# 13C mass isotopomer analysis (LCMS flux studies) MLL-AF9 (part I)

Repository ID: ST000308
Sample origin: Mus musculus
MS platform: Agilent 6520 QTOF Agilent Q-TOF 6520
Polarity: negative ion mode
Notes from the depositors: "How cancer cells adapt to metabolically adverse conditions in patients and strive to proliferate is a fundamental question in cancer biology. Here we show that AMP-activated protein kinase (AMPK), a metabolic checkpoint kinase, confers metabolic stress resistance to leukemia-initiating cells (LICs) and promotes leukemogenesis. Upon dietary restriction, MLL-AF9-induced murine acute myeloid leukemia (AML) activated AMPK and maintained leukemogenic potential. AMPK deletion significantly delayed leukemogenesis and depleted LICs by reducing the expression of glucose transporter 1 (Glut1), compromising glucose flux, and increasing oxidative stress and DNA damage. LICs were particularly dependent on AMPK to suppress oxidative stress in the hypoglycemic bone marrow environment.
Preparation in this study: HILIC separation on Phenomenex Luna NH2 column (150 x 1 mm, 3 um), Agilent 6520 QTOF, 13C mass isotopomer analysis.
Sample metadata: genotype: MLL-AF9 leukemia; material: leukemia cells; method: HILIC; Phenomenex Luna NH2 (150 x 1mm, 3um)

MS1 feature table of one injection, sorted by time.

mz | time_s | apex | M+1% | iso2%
614.114 | 929 | 2.0e3 | - | -
625.050 | 929 | 1.8e3 | - | -
384.983 | 930 | 5.4e3 | - | -
195.008 | 930 | 5.2e3 | - | -
710.047 | 930 | 4.5e3 | 32 | 19
684.051 | 930 | 4.1e3 | 24 | -
494.044 | 930 | 2.9e3 | 19 | -
305.046 | 930 | 2.5e3 | - | -
709.050 | 930 | 1.4e3 | - | -
154.943 | 931 | 4.1e3 | - | -
272.963 | 931 | 1.9e3 | - | -
589.035 | 932 | 5.7e3 | - | -
323.028 | 932 | 5.7e3 | - | -
300.046 | 932 | 4.8e3 | - | -
127.075 | 932 | 4.8e3 | - | -
215.031 | 932 | 2.7e3 | - | -
231.016 | 932 | 2.6e3 | - | -
232.021 | 932 | 1.6e3 | - | -
230.014 | 933 | 4.1e3 | - | -
327.981 | 933 | 2.6e3 | - | -
522.042 | 933 | 2.4e3 | - | -
78.958 | 933 | 1.9e3 | - | -
524.047 | 933 | 1.8e3 | - | -
332.922 | 933 | 1.5e3 | - | -
917.924 | 933 | 1.5e3 | 51 | -
157.049 | 933 | 1.5e3 | - | -
603.002 | 933 | 1.5e3 | - | -
453.020 | 933 | 1.4e3 | - | -
643.017 | 933 | 1.3e3 | - | -
212.961 | 934 | 4.6e3 | - | -
250.989 | 934 | 3.3e3 | - | -
343.019 | 934 | 2.4e3 | 24 | -
669.022 | 934 | 1.7e3 | - | -
687.010 | 934 | 1.5e3 | - | -
268.972 | 935 | 4.6e3 | - | -
387.000 | 935 | 3.6e3 | 28 | -
290.953 | 935 | 2.6e3 | - | -
194.927 | 935 | 2.6e3 | - | -
216.908 | 935 | 2.6e3 | - | -
214.967 | 935 | 2.5e3 | - | -
230.968 | 935 | 2.0e3 | - | -
356.988 | 936 | 3.6e3 | - | -
156.925 | 936 | 3.0e3 | - | -
136.933 | 936 | 1.6e3 | - | -
205.035 | 936 | 1.5e3 | - | -
306.989 | 936 | 1.3e3 | - | -
302.056 | 936 | 1.3e3 | - | -
358.995 | 937 | 5.3e3 | 11 | 27
243.022 | 937 | 2.0e3 | - | -
302.053 | 937 | 1.5e3 | - | -
401.024 | 937 | 1.3e3 | - | -
405.035 | 937 | 1.3e3 | - | -
404.042 | 938 | 4.8e3 | - | -
292.041 | 938 | 2.1e3 | - | -
290.037 | 939 | 4.5e3 | - | -
321.049 | 939 | 4.3e3 | - | -
287.953 | 939 | 4.1e3 | - | -
319.041 | 939 | 3.5e3 | - | -
304.061 | 939 | 1.9e3 | - | -
146.045 | 939 | 1.7e3 | - | -
293.045 | 939 | 1.7e3 | - | -
192.961 | 939 | 1.5e3 | - | -
197.957 | 939 | 1.4e3 | - | -
316.981 | 940 | 1.7e3 | - | -
286.967 | 940 | 1.7e3 | - | -
378.099 | 940 | 1.6e3 | - | -
192.958 | 940 | 1.2e3 | - | -
198.998 | 941 | 2.9e3 | - | -
675.316 | 941 | 2.3e3 | 81 | -
320.988 | 941 | 1.7e3 | - | -
523.073 | 941 | 1.4e3 | - | -
288.067 | 941 | 1.2e3 | - | -
275.088 | 942 | 5.7e3 | - | -
318.987 | 942 | 4.8e3 | - | -
260.026 | 942 | 2.8e3 | - | -
426.015 | 943 | 1.6e3 | - | -
255.232 | 944 | 3.0e3 | 24 | -
400.023 | 944 | 2.8e3 | - | -
470.141 | 944 | 1.9e3 | 29 | -
134.865 | 944 | 1.9e3 | - | -
584.080 | 944 | 1.6e3 | - | -
174.954 | 944 | 1.6e3 | - | -
782.045 | 944 | 1.5e3 | 121 | -
380.002 | 945 | 3.8e3 | - | -
711.317 | 945 | 2.1e3 | 39 | -
521.106 | 945 | 2.1e3 | 45 | -
338.066 | 945 | 2.1e3 | - | -
288.064 | 945 | 1.6e3 | - | -
331.101 | 945 | 1.5e3 | - | -
748.363 | 945 | 1.5e3 | 78 | -
248.041 | 945 | 1.4e3 | - | -
276.088 | 945 | 1.4e3 | - | -
296.057 | 945 | 1.3e3 | - | -
295.052 | 945 | 1.3e3 | - | -
276.929 | 946 | 2.6e3 | - | -
288.069 | 946 | 1.3e3 | - | -
1079.528 | 947 | 4.4e3 | 101 | -
719.350 | 947 | 3.9e3 | 116 | -
173.104 | 947 | 1.6e3 | - | -
314.907 | 947 | 1.6e3 | - | -
409.076 | 947 | 1.3e3 | - | -
465.154 | 947 | 1.3e3 | - | -
165.019 | 948 | 2.8e3 | - | -
210.931 | 948 | 2.4e3 | - | -
646.081 | 948 | 1.4e3 | - | -
326.037 | 949 | 4.8e3 | - | -
280.023 | 949 | 3.2e3 | - | -
669.098 | 949 | 1.5e3 | - | -
427.003 | 949 | 1.4e3 | - | -
647.065 | 950 | 3.9e3 | - | -
327.036 | 950 | 3.4e3 | - | -
630.114 | 950 | 1.6e3 | 28 | -
382.989 | 951 | 4.6e3 | - | -
478.983 | 951 | 1.9e3 | - | -
211.000 | 952 | 4.4e3 | - | -
350.069 | 952 | 3.2e3 | - | -
425.042 | 952 | 2.6e3 | - | -
692.072 | 952 | 2.1e3 | - | -
150.979 | 952 | 1.8e3 | - | -
134.046 | 953 | 3.4e3 | - | -
715.099 | 953 | 3.0e3 | 35 | -
419.986 | 953 | 2.6e3 | - | -
502.010 | 953 | 2.0e3 | - | -
609.768 | 953 | 1.6e3 | 70 | -
515.286 | 953 | 1.5e3 | - | -
426.034 | 953 | 1.3e3 | - | -
112.936 | 954 | 4.3e3 | - | -
304.039 | 954 | 4.3e3 | - | -
653.140 | 954 | 2.0e3 | - | -
421.986 | 954 | 1.3e3 | - | -
509.122 | 955 | 3.1e3 | 37 | -
450.030 | 955 | 1.8e3 | - | -
461.974 | 955 | 1.4e3 | - | -
261.058 | 957 | 2.4e3 | - | -
318.081 | 957 | 1.4e3 | - | -
266.033 | 958 | 3.6e3 | - | -
336.895 | 958 | 1.7e3 | - | -
444.131 | 959 | 1.9e3 | - | -
519.109 | 960 | 4.1e3 | 45 | -
948.400 | 960 | 2.9e3 | 56 | 23
668.789 | 960 | 2.2e3 | 73 | -
274.055 | 960 | 2.1e3 | - | -
389.123 | 960 | 1.7e3 | - | -
144.868 | 960 | 1.7e3 | - | -
474.221 | 960 | 1.2e3 | - | -
601.319 | 961 | 2.3e3 | 41 | -
587.304 | 961 | 1.4e3 | 49 | -
458.182 | 962 | 5.0e3 | 42 | -
345.091 | 962 | 3.8e3 | - | -
313.906 | 962 | 1.5e3 | - | -
444.234 | 962 | 1.4e3 | - | -
260.918 | 963 | 3.7e3 | - | -
521.110 | 963 | 2.3e3 | - | -
331.104 | 963 | 2.3e3 | - | -
472.246 | 963 | 2.1e3 | - | -
503.271 | 963 | 2.0e3 | - | -
489.274 | 963 | 1.8e3 | - | -
513.290 | 963 | 1.7e3 | - | -
486.248 | 963 | 1.6e3 | - | -
423.091 | 963 | 1.6e3 | - | -
173.102 | 963 | 1.4e3 | - | -
431.174 | 963 | 1.4e3 | - | -
259.919 | 964 | 5.1e3 | - | -
332.913 | 964 | 4.0e3 | - | -
274.050 | 964 | 2.7e3 | - | -
271.157 | 964 | 2.2e3 | - | -
380.905 | 964 | 1.9e3 | - | -
330.077 | 964 | 1.6e3 | - | -
470.254 | 965 | 2.8e3 | - | -
271.154 | 965 | 1.9e3 | - | -
85.029 | 965 | 1.6e3 | - | -
845.362 | 965 | 1.3e3 | 50 | -
818.064 | 965 | 1.3e3 | 127 | -
312.907 | 966 | 5.2e3 | - | -
276.930 | 966 | 3.6e3 | 22 | -
122.905 | 966 | 3.0e3 | - | -
488.261 | 966 | 1.5e3 | - | -
517.267 | 966 | 1.5e3 | - | -
317.094 | 966 | 1.4e3 | - | -
358.153 | 966 | 1.3e3 | - | -
816.171 | 966 | 1.3e3 | - | -
670.222 | 967 | 2.5e3 | - | -
132.868 | 967 | 1.8e3 | - | -
140.916 | 967 | 1.7e3 | - | -
607.798 | 967 | 1.5e3 | 96 | -
465.163 | 967 | 1.5e3 | - | -
1015.438 | 967 | 1.4e3 | 51 | -
122.907 | 968 | 2.8e3 | - | -
329.921 | 968 | 2.2e3 | - | -
261.055 | 968 | 2.2e3 | - | -
529.285 | 968 | 1.8e3 | 44 | -
195.809 | 968 | 1.4e3 | - | -
474.230 | 968 | 1.3e3 | - | -
604.069 | 969 | 5.3e3 | 32 | -
336.897 | 969 | 2.0e3 | - | -
208.933 | 970 | 4.7e3 | - | -
249.033 | 970 | 4.3e3 | - | -
388.130 | 970 | 2.4e3 | - | -
314.904 | 970 | 2.3e3 | - | -
515.279 | 970 | 1.9e3 | - | -
